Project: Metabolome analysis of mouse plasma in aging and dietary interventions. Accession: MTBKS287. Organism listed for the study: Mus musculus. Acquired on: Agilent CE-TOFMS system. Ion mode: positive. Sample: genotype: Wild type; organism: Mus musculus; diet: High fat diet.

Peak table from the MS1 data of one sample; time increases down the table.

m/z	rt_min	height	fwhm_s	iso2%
68.020	30.34	4.4e3	12	-
67.233	30.40	2.9e3	3	-
116.996	30.41	5.3e3	3	-
68.068	30.42	2.5e3	6	-
165.059	30.44	7.1e3	11	-
182.033	30.44	3.7e3	81	-
64.980	30.44	2.6e3	6	-
67.371	30.44	2.4e3	5	-
195.025	30.44	2.2e3	7	-
66.254	30.48	7.6e3	6	-
457.347	30.48	2.7e3	7	-
66.357	30.49	6.3e3	5	-
66.653	30.49	4.3e3	6	-
369.302	30.49	4.3e3	15	-
60.082	30.49	2.2e3	950	-
426.220	30.49	2.2e3	75	-
67.352	30.50	2.4e3	3	-
165.063	30.51	5.5e3	3	-
457.354	30.51	3.0e3	28	-
73.064	30.52	6.6e3	353	-
66.230	30.57	8.2e3	18	-
67.494	30.57	2.4e3	6	-
135.028	30.58	3.1e3	3	-
66.024	30.59	8.7e3	5	-
66.870	30.59	3.4e3	6	-
153.008	30.61	8.4e3	99	-
219.055	30.61	6.9e3	325	-
162.991	30.61	6.4e3	228	-
84.960	30.61	4.3e3	48	-
66.729	30.61	3.8e3	6	-
165.015	30.61	2.7e3	95	-
195.019	30.61	2.3e3	20	-
101.009	30.61	2.2e3	15	-
165.059	30.62	7.3e3	12	-
111.991	30.62	2.8e3	17	-
203.079	30.62	2.5e3	59	-
68.997	30.69	6.3e3	196	-
135.028	30.70	3.0e3	7	-
116.992	30.71	5.6e3	7	-
457.347	30.71	2.7e3	23	-
67.427	30.71	2.3e3	5	-
403.231	30.72	5.6e3	6	-
377.330	30.72	3.1e3	6	-
134.035	30.72	2.4e3	8	-
197.225	30.73	2.5e3	50	-
531.386	30.73	2.2e3	29	-
107.069	30.75	3.8e3	17	-
66.484	30.77	5.2e3	5	-
66.286	30.79	7.4e3	7	-
67.418	30.79	2.3e3	4	-
66.034	30.81	8.4e3	5	-
377.331	30.82	3.1e3	6	-
165.059	30.83	6.3e3	8	-
68.021	30.83	4.1e3	9	-
87.077	30.83	2.7e3	8	-
67.522	30.85	2.2e3	6	-
64.020	30.87	2.9e3	6	-
93.049	30.88	3.4e3	39	-
67.342	30.88	2.6e3	7	-
135.028	30.91	3.2e3	11	-
297.240	30.92	3.1e3	75	-
101.010	30.92	2.2e3	27	-
68.076	30.94	2.6e3	7	-
87.080	30.95	2.7e3	5	-
165.063	30.97	5.9e3	19	-
66.568	30.97	4.8e3	5	-
203.079	30.97	2.4e3	29	-
66.211	30.99	8.8e3	7	-
116.991	30.99	6.3e3	8	-
135.024	30.99	3.9e3	14	-
66.427	31.00	5.7e3	6	-
68.019	31.00	4.2e3	11	-
311.255	31.01	5.3e3	602	-
66.399	31.03	6.0e3	9	-
66.766	31.03	3.9e3	4	-
107.069	31.05	4.0e3	39	-
165.059	31.07	6.3e3	13	-
66.258	31.08	7.4e3	3	-
129.029	31.08	5.6e3	5	-
182.033	31.08	3.4e3	71	-
164.985	31.08	2.6e3	95	-
111.995	31.08	2.3e3	13	-
97.217	31.09	2.5e3	11	-
66.024	31.10	9.1e3	6	-
377.330	31.10	2.9e3	12	-
64.016	31.11	3.0e3	37	-
197.230	31.11	2.2e3	21	-
66.597	31.12	4.7e3	3	-
116.991	31.13	5.4e3	12	-
67.333	31.14	2.7e3	11	-
66.230	31.17	8.2e3	6	-
68.080	31.17	3.1e3	10	-
66.681	31.18	4.2e3	7	-
64.980	31.19	2.9e3	5	-
97.172	31.20	4.0e3	38	-
64.020	31.20	2.7e3	7	-
297.246	31.20	2.6e3	7	-
67.475	31.20	2.2e3	5	-
67.295	31.22	2.7e3	9	-
101.009	31.22	2.2e3	18	-
66.024	31.23	8.6e3	4	-
68.023	31.24	4.0e3	9	-
67.021	31.24	3.2e3	5	-
64.942	31.24	2.2e3	6	-
135.028	31.25	3.0e3	9	-
67.541	31.25	2.2e3	5	-
267.229	31.28	2.8e3	64	-
97.212	31.28	2.7e3	9	-
153.031	31.30	7.7e3	79	-
66.324	31.30	7.0e3	7	-
135.024	31.30	3.1e3	18	-
107.073	31.31	3.6e3	5	-
68.017	31.32	3.9e3	11	-
66.719	31.33	4.1e3	4	-
457.353	31.33	2.9e3	20	-
64.914	31.34	2.3e3	4	-
66.672	31.35	4.4e3	5	-
67.399	31.35	2.4e3	3	-
197.229	31.37	2.3e3	12	-
66.282	31.39	7.0e3	4	-
64.020	31.39	2.8e3	6	-
66.352	31.40	6.2e3	8	-
66.385	31.40	6.1e3	4	-
116.996	31.40	5.1e3	7	-
66.634	31.40	4.5e3	6	-
66.879	31.42	3.4e3	7	-
197.224	31.42	2.3e3	5	-
369.302	31.43	4.9e3	217	-
66.700	31.43	4.0e3	5	-
165.059	31.44	5.8e3	9	-
83.149	31.45	2.6e3	36	-
369.295	31.48	4.4e3	4	-
68.023	31.48	3.9e3	11	-
84.077	31.48	2.5e3	57	-
116.991	31.50	5.5e3	6	-
66.024	31.51	9.1e3	7	-
66.230	31.51	8.3e3	9	-
165.063	31.51	6.1e3	25	-
68.020	31.51	4.2e3	21	-
116.996	31.52	4.6e3	6	-
87.084	31.52	2.4e3	6	-
67.494	31.53	2.3e3	11	-
66.427	31.54	5.6e3	8	-
67.242	31.54	3.0e3	7	-
66.908	31.57	3.3e3	7	-
64.016	31.60	3.4e3	11	-
267.228	31.60	2.5e3	12	-
66.794	31.61	3.8e3	6	-
67.180	31.62	3.4e3	13	-
135.028	31.62	2.9e3	16	-
66.667	31.63	4.3e3	7	-
64.942	31.63	2.5e3	9	-
67.304	31.64	2.6e3	5	-
67.323	31.64	2.6e3	4	-
68.998	31.67	5.3e3	26	-
66.352	31.68	6.3e3	5	-
64.018	31.69	3.3e3	11	-
135.023	31.70	3.5e3	18	-
101.009	31.70	2.2e3	17	-
97.216	31.71	2.5e3	6	-
203.078	31.71	2.5e3	45	-
87.080	31.73	2.8e3	66	-
297.245	31.73	2.7e3	4	-
66.253	31.74	7.8e3	8	-
531.385	31.74	2.2e3	10	-
67.465	31.75	2.4e3	4	-
129.033	31.77	5.7e3	6	-
64.980	31.77	2.6e3	3	-
66.230	31.78	8.8e3	5	-
457.353	31.78	2.8e3	17	-
93.053	31.81	3.2e3	15	-
107.069	31.82	4.4e3	15	-
267.235	31.82	2.2e3	19	-
297.239	31.87	2.8e3	18	-
269.089	31.88	5.5e3	13	-
111.991	31.88	2.2e3	10	-
153.031	31.89	7.5e3	141	-
101.009	31.89	2.3e3	24	-
116.991	31.90	7.5e3	7	-
162.991	31.90	5.7e3	74	-
84.961	31.90	3.3e3	87	-
66.249	31.91	7.9e3	5	-
165.014	31.91	2.9e3	20	-
164.985	31.91	2.7e3	20	-
107.073	31.92	3.3e3	5	-
66.997	31.92	3.1e3	6	-
135.027	31.95	3.5e3	13	-
197.229	31.97	2.3e3	42	-
67.171	31.98	3.3e3	7	-
93.049	31.98	3.1e3	11	-
67.323	31.98	2.6e3	4	-
68.018	31.99	4.4e3	13	-
64.016	31.99	2.9e3	7	-
457.354	31.99	2.9e3	13	-
67.418	32.00	2.3e3	6	-
67.026	32.02	3.5e3	7	-
66.625	32.05	4.7e3	4	-
107.073	32.07	3.9e3	4	-
129.033	32.08	6.0e3	39	-
66.766	32.08	3.7e3	5	-
67.304	32.09	2.6e3	6	-
68.997	32.10	5.8e3	52	-
66.512	32.11	5.1e3	6	-
165.058	32.13	7.6e3	10	-
267.229	32.14	2.6e3	12	-
67.437	32.15	2.4e3	11	-
67.318	32.18	2.8e3	6	-
297.245	32.18	2.6e3	7	-
66.029	32.20	8.7e3	3	-
67.219	32.20	2.8e3	6	-
87.080	32.20	2.6e3	35	-
66.808	32.21	3.7e3	7	-
377.323	32.21	3.2e3	15	-
67.025	32.21	3.1e3	6	-
377.330	32.22	3.3e3	179	-
67.314	32.22	2.5e3	5	-
197.224	32.22	2.4e3	4	-
51.105	32.22	2.4e3	29	-
116.996	32.27	6.7e3	10	-
66.672	32.27	4.2e3	5	-
101.013	32.27	2.3e3	8	-
116.991	32.28	6.0e3	6	-
66.766	32.28	4.1e3	3	-
135.024	32.28	3.6e3	14	-
66.860	32.28	3.4e3	7	-
457.353	32.29	3.0e3	101	-
64.016	32.29	2.7e3	9	-
165.063	32.32	7.0e3	63	-
297.239	32.32	2.7e3	23	-
83.149	32.32	2.4e3	11	-
203.078	32.33	2.5e3	76	-
66.253	32.34	8.2e3	7	-
425.220	32.34	6.9e3	9	-
68.022	32.35	4.1e3	17	-
93.052	32.35	3.0e3	8	-
64.017	32.38	3.2e3	7	-
66.846	32.39	3.5e3	4	-
68.071	32.39	2.8e3	4	-
84.077	32.39	2.3e3	37	-
75.079	32.40	5.6e3	9	-
164.984	32.40	2.2e3	5	-
67.607	32.40	2.2e3	9	-
67.380	32.41	2.5e3	11	-
66.606	32.43	4.7e3	6	-
67.238	32.44	3.0e3	13	-
425.213	32.47	6.6e3	5	-
101.013	32.49	2.3e3	9	-
64.854	32.49	2.3e3	8	-
116.986	32.53	4.9e3	4	-
66.029	32.54	8.6e3	3	-
125.039	32.55	3.2e3	711	-
267.235	32.57	2.2e3	7	-
67.219	32.58	3.1e3	4	-
67.408	32.58	2.4e3	5	-
425.220	32.60	6.4e3	4	-
66.230	32.62	8.4e3	11	-
67.276	32.62	2.8e3	11	-
66.531	32.63	5.4e3	6	-
107.069	32.63	4.0e3	20	-
297.239	32.63	3.0e3	29	-
66.813	32.64	3.6e3	8	-
425.213	32.67	6.7e3	16	-
66.917	32.67	3.5e3	12	-
93.049	32.67	3.2e3	26	-
64.016	32.69	3.3e3	39	-
66.212	32.70	9.3e3	7	-
457.346	32.70	2.7e3	6	-
66.691	32.73	4.1e3	5	-
107.073	32.73	3.7e3	21	-
64.919	32.75	2.3e3	7	-
69.000	32.79	4.8e3	5	-
297.245	32.79	2.7e3	7	-
67.375	32.79	2.5e3	9	-
64.980	32.80	2.8e3	7	-
67.200	32.81	3.0e3	7	-
116.996	32.82	5.1e3	17	-
67.517	32.82	2.2e3	7	-
165.014	32.83	2.6e3	35	-
66.029	32.84	8.9e3	11	-
64.923	32.84	2.2e3	4	-
101.009	32.84	2.2e3	23	-
267.228	32.85	2.7e3	31	-
66.277	32.87	7.0e3	3	-
66.024	32.88	9.2e3	9	-
129.033	32.88	5.6e3	41	-
65.986	32.91	9.0e3	7	-
66.253	32.91	8.0e3	11	-
66.502	32.92	5.2e3	3	-
164.985	32.92	2.5e3	50	-
67.441	32.93	2.5e3	8	-
66.343	32.95	6.5e3	5	-
68.018	32.97	3.8e3	13	-
93.049	32.98	2.9e3	6	-
66.230	32.99	8.1e3	5	-
87.080	33.01	2.9e3	17	-
101.009	33.01	2.2e3	5	-
68.022	33.02	3.7e3	9	-
87.084	33.02	3.0e3	5	-
67.408	33.03	2.2e3	4	-
67.257	33.05	2.7e3	5	-
425.220	33.07	6.7e3	20	-
67.385	33.08	2.3e3	6	-
66.587	33.09	5.0e3	6	-
67.598	33.10	2.2e3	6	-
297.245	33.12	2.9e3	17	-
97.171	33.13	6.2e3	143	-
83.149	33.13	2.7e3	37	-
137.032	33.14	2.2e3	44	-
107.069	33.15	3.5e3	8	-
93.050	33.15	3.1e3	31	-
64.979	33.15	2.6e3	9	-
135.023	33.18	3.2e3	9	-
68.076	33.18	2.7e3	9	-
66.334	33.19	7.0e3	6	-
162.991	33.19	4.1e3	4	-
66.206	33.20	9.3e3	7	-
65.968	33.20	9.1e3	5	-
66.277	33.20	7.2e3	8	-
66.253	33.21	7.7e3	8	-
66.644	33.21	4.2e3	7	-
107.072	33.22	4.1e3	7	-
116.996	33.23	4.9e3	9	-
66.908	33.24	3.3e3	7	-
197.229	33.25	2.5e3	87	-
68.018	33.27	4.2e3	6	-
68.080	33.27	2.7e3	3	-
84.077	33.27	2.2e3	74	-
67.162	33.28	3.5e3	6	-
64.020	33.28	3.0e3	17	-
182.033	33.29	3.7e3	135	-
116.986	33.30	4.7e3	5	-
182.038	33.30	2.7e3	6	-
66.945	33.32	3.4e3	11	-
165.015	33.33	2.7e3	13	-
142.030	33.33	2.5e3	11	-
425.220	33.34	6.9e3	9	-
68.998	33.34	5.8e3	104	-
107.069	33.34	3.7e3	7	-
67.026	33.34	3.1e3	4	-
67.299	33.35	2.7e3	9	-
66.437	33.37	5.8e3	7	-
107.073	33.37	3.6e3	9	-
165.008	33.37	2.3e3	5	-
162.995	33.40	4.4e3	7	-
64.017	33.40	3.2e3	50	-
67.257	33.40	2.8e3	9	-
165.015	33.40	2.5e3	12	-
267.228	33.40	2.4e3	9	-
67.332	33.41	2.5e3	7	-
297.239	33.42	2.6e3	19	-
51.106	33.43	2.4e3	46	-
64.923	33.43	2.3e3	14	-
66.418	33.45	5.8e3	7	-
64.895	33.45	2.3e3	10	-
66.615	33.47	4.5e3	5	-
487.359	33.48	3.4e3	581	-
64.867	33.48	2.3e3	5	-
297.246	33.49	2.6e3	17	-
84.962	33.49	2.6e3	11	-
66.230	33.50	8.2e3	11	-
116.996	33.50	4.7e3	3	-
67.404	33.50	2.4e3	4	-
68.023	33.51	3.9e3	7	-
385.291	33.51	2.6e3	25	-
385.298	33.52	2.2e3	5	-
68.018	33.53	4.4e3	6	-
51.105	33.54	2.2e3	18	-
425.213	33.57	6.3e3	4	-
107.073	33.57	3.3e3	9	-
66.865	33.59	3.4e3	5	-
135.023	33.59	3.2e3	11	-
64.877	33.59	2.2e3	6	-
179.029	33.60	3.4e3	1553	-
84.962	33.60	2.6e3	9	-
64.826	33.61	2.2e3	7	-
129.029	33.63	5.2e3	9	-
425.213	33.64	6.8e3	3	-
297.239	33.64	2.6e3	5	-
197.224	33.64	2.2e3	9	-
66.503	33.65	5.4e3	7	-
68.020	33.65	4.1e3	15	-
107.069	33.65	3.9e3	11	-
203.078	33.65	2.5e3	8	-
164.985	33.65	2.4e3	49	-
267.229	33.65	2.3e3	21	-
64.891	33.67	2.4e3	6	-
68.072	33.68	2.5e3	4	-
116.991	33.69	6.4e3	12	-
135.027	33.69	3.1e3	9	-
87.080	33.71	2.8e3	28	-
66.230	33.72	8.1e3	3	-
83.149	33.72	2.6e3	30	-
425.213	33.74	6.8e3	30	-
66.005	33.77	8.8e3	5	-
122.059	33.77	2.9e3	260	-
66.634	33.78	4.6e3	3	-
67.512	33.78	2.4e3	5	-
165.015	33.79	2.6e3	49	-
67.456	33.80	2.3e3	7	-
66.823	33.81	3.8e3	5	-
